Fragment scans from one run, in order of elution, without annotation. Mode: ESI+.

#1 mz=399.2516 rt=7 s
      m/z    I(rel)
-------------------
  399.256        62
  338.968       100
  336.994         2
  320.972         4
  312.914         4
  299.160        16
  296.956         3
  294.961         4
  256.963        32
  237.897         3
  234.989         3
  234.891         5
  214.955         3
  213.058        12
  199.075        13
  180.978         5
  157.066         1
  126.892         1
  101.096         3
   98.975         1
   59.062         5
   57.072         1

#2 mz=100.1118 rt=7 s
      m/z    I(rel)
-------------------
  100.110       100
   83.084        73
   58.063         3
   55.077         3
   55.056        96
   53.039        11

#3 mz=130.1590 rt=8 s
      m/z    I(rel)
-------------------
  130.157       100
   88.112        20
   88.042         4

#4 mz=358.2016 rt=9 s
      m/z    I(rel)
-------------------
  358.200        14
  341.096       100
  297.890         1
  256.966        32
  247.047         5
  229.047        11
  228.096         5
  196.913         3
  165.075         4
  152.061         9
  149.029         1
   91.052         1
   77.042         1

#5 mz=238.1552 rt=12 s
      m/z    I(rel)
-------------------
  221.137       100
  196.954        94
  196.150        47
  196.111        47
  152.940        42
   98.984        17
   98.971        84
   55.023        50

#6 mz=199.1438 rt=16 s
      m/z    I(rel)
-------------------
  180.974        12
  158.006        18
  157.970       100
  157.088         4
  140.001        13
  139.003         4
  138.966         5
  116.944        18
  113.978         9
   98.972        31
   98.958        38
   74.098         2
   57.935        18

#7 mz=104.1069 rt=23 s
      m/z    I(rel)
-------------------
  104.105       100
   60.081        22
   59.076         2
   58.066        11

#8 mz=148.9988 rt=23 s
      m/z    I(rel)
-------------------
  148.997        28
  121.026        25
  105.038        16
  103.054         8
   93.038        28
   93.035        33
   88.979       100
   77.043        20
   65.043        46

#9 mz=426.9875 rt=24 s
      m/z    I(rel)
-------------------
  344.983       100
  262.978        38
  104.994        16

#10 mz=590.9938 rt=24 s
      m/z    I(rel)
-------------------
  590.993        58
  508.999        16
  426.973        29
  344.980       100
  262.979        57
  128.957         4

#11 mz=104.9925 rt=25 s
      m/z    I(rel)
-------------------
  104.995        62
   77.046         5
   64.019       100

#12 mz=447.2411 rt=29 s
      m/z    I(rel)
-------------------
  447.241       100
  430.201         3
  236.980         2
   60.084         2
   59.076         4
   59.062        11

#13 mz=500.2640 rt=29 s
      m/z    I(rel)
-------------------
  500.266        65
  387.199        22
  387.179       100
  267.121         8
  147.062         1
  129.050         5
  121.068        14
  121.059         4
  119.051         3
  114.091         9
  105.071        21

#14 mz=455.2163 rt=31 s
      m/z    I(rel)
-------------------
  455.220       100
  387.186        14
  336.953         4
  121.068         6
  105.073         5
   69.048        47

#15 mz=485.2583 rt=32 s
      m/z    I(rel)
-------------------
  425.133       100
  380.916         9
  365.087        16
  274.905        10
  245.049         5
  219.035         2
  185.011        11
  161.029         6
  124.990        26
   99.093        21

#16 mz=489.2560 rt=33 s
      m/z    I(rel)
-------------------
  489.259       100
  431.146        15
  387.180         3
  366.926        10
  103.090        38
  103.084         9
  102.132        23
  101.110         7
   74.095        10

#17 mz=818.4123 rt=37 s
      m/z    I(rel)
-------------------
  818.408        21
  432.241        63
  415.211       100
  404.208        16
  397.204         3
  387.204         1
  387.183        21
  387.158         4
  303.119         2
  295.120         2
  281.139         7
  119.088         9
  105.069         4

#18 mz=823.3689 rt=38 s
      m/z    I(rel)
-------------------
  823.363        28
  437.193       100
  409.164        30
  409.141         2

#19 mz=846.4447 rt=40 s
      m/z    I(rel)
-------------------
  846.447        28
  460.259         2
  432.241        55
  415.213       100
  397.224         3
  281.141         4
  135.079         3
  119.086        13

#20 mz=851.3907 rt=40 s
      m/z    I(rel)
-------------------
  437.194       100

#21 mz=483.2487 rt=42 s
      m/z    I(rel)
-------------------
  483.251       100
  422.880         6
  422.857         2
  415.211        39
  378.966         2
  378.893         3
  318.943         2
  317.011         3
  316.976         1
  135.082         2
  119.086        15
   97.078         2
   69.048        21

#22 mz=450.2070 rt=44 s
      m/z    I(rel)
-------------------
  450.209       100
  432.882        63
  405.166        16
  405.145        29
  389.842        15
  210.952         8
  105.069        12

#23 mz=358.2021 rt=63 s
      m/z    I(rel)
-------------------
  341.091       100
  317.025         2
  313.151         2
  313.138         3
  281.171         3
  274.969         2
  256.966        29
  247.055         2
  229.042         5
  228.086         1
  215.020         1
  214.954         1
  205.088         2
  196.918         5
  167.091         3
  165.076         3
  152.060         8
  149.023         2
  148.899         2
   98.979         2

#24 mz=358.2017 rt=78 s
      m/z    I(rel)
-------------------
  341.095       100
  313.138         5
  298.951         4
  265.066         5
  256.966        27
  205.092         1
  196.915         3
  166.079         4

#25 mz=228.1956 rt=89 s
      m/z    I(rel)
-------------------
  211.168         6
  211.089        29
  187.045        22
  175.158        11
  175.145        21
  169.966        42
  149.060       100
  133.102        18
  109.109         4
  109.096         8
  105.036        25
   98.979        44
   95.092        12
   95.087         4
   85.038         4

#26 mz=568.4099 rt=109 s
      m/z    I(rel)
-------------------
  568.409        11
  510.356       100
  492.346         7
  184.072        19
  104.107         2

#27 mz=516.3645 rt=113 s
      m/z    I(rel)
-------------------
  516.365       100
  457.290        54
  457.266        12
  327.294         8
  161.016         8
  104.109         5

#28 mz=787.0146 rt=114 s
      m/z    I(rel)
-------------------
  787.016        25
  533.333         4
  532.338       100
  473.266        31
  327.292         3
  104.106         3

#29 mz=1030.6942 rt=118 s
      m/z    I(rel)
-------------------
 1030.689       100
 1020.736         1
 1019.704        30
  776.012         1
  532.334         5
  524.376         1
  510.356        10
  492.343         1
  473.260         1
  184.070         1
  104.110         1

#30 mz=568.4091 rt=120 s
      m/z    I(rel)
-------------------
  568.409        11
  510.356       100
  492.346         7
  184.074        12
  104.108         2

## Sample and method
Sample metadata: material: lipid standards; run type: standard; method: positive ion mode
Study: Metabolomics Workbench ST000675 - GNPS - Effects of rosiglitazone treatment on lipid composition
